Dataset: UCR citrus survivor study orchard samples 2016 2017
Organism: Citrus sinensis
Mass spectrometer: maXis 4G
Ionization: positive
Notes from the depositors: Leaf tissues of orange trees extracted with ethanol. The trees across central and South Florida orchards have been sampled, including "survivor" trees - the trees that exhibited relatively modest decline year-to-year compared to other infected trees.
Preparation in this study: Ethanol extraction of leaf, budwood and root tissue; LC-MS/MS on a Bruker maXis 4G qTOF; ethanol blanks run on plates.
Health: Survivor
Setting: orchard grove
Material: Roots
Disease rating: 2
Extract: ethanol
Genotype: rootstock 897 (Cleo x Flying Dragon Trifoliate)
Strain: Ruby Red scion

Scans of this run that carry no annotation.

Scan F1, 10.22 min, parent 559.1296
```text
99.0785/15
223.0749/13
225.0592/43
288.0826/18
300.0594/13
300.0845/15
333.1204/13
359.2638/14
373.0970/30
374.1045/23
381.2881/16
388.1856/14
397.9812/14
414.4401/16
430.9802/15
460.5197/14
489.9970/20
505.6978/15
515.2007/25
516.7782/16
529.7593/24
559.1325/999
```

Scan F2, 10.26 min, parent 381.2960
```text
132.9965/129
152.9854/129
157.0214/116
183.0222/116
197.0666/112
203.0211/174
229.0669/137
256.8587/120
271.1313/124
294.9357/137
299.3602/158
314.1390/124
337.1688/129
338.3499/149
339.1840/323
342.1941/216
350.1327/137
357.1939/572
359.1835/153
373.2974/153
379.1872/116
381.2944/999
```

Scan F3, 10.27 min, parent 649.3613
```text
105.0342/259
161.9830/62
188.0778/62
213.0566/81
238.1604/65
254.1172/999
284.0520/65
293.9976/65
307.8328/116
338.1471/89
339.1164/138
399.2666/73
438.3476/70
483.3391/100
507.3361/92
516.9820/67
611.5837/78
616.0250/67
628.4258/65
640.2715/132
647.4441/103
649.3642/251
```

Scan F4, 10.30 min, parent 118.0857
```text
76.9311/27
118.0852/999
```

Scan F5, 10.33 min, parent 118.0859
```text
76.9326/55
118.0852/999
```

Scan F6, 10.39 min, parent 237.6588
```text
85.0979/79
95.0872/71
99.1161/98
112.1209/105
123.1078/75
131.0023/631
137.1296/71
143.0168/71
149.0115/342
149.1058/83
159.0345/116
163.9875/109
167.0214/668
174.9001/124
193.1946/83
198.2187/75
206.1313/128
208.1132/83
217.1483/999
217.8618/135
220.1048/128
226.1479/387
```

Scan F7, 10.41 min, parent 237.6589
```text
84.0901/109
99.1158/85
112.0283/146
121.0731/109
131.0006/206
148.9842/85
149.0093/773
150.0650/101
155.1745/77
157.9735/158
161.9839/93
167.0211/142
169.9867/105
195.9089/109
198.2281/194
208.1117/125
217.1477/566
221.2333/121
226.1108/190
226.1528/999
231.0901/85
235.1555/105
```

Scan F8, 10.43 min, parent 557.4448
```text
112.0292/118
130.9986/176
169.0981/118
223.0473/202
236.1239/147
250.1562/118
251.0599/118
270.9956/125
281.8800/121
323.2219/143
345.0402/118
359.2563/228
378.2861/970
378.7933/999
379.2961/129
409.1661/129
415.2688/169
427.1694/154
450.1516/121
468.1640/132
499.5081/129
557.4498/386
```

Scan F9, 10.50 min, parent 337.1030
```text
114.9530/713
175.1530/856
191.1825/657
195.0547/685
201.1561/514
213.9632/713
219.8701/713
277.1080/514
280.1245/514
292.0095/799
292.0959/599
295.0420/999
298.8424/542
307.8655/742
309.3859/971
310.0781/542
317.0215/713
327.1713/514
329.8944/542
331.2206/514
333.0929/685
335.2089/514
```

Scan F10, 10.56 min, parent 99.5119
```text
97.0090/999
97.0294/129
97.5120/191
98.0115/186
99.5131/885
```

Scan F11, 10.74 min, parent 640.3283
```text
121.0274/38
122.0580/33
150.0547/95
151.0543/30
161.1330/107
166.0485/559
167.0530/61
175.0382/51
195.1069/29
196.1126/57
203.0707/404
204.0751/43
209.1180/40
234.1213/43
235.1174/28
266.1489/67
267.1622/52
284.1638/67
328.1910/83
396.2533/638
397.2545/142
640.3253/999
```

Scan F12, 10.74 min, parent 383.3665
```text
95.0884/96
109.1010/92
119.0769/101
121.1050/202
147.1180/101
149.1281/114
161.1281/131
166.9999/114
187.1510/110
202.1209/105
229.1978/206
236.9381/110
257.0836/114
313.0462/123
313.1474/96
320.6673/114
322.7897/140
326.9201/114
339.3452/105
353.9921/140
381.2124/110
383.3620/999
```
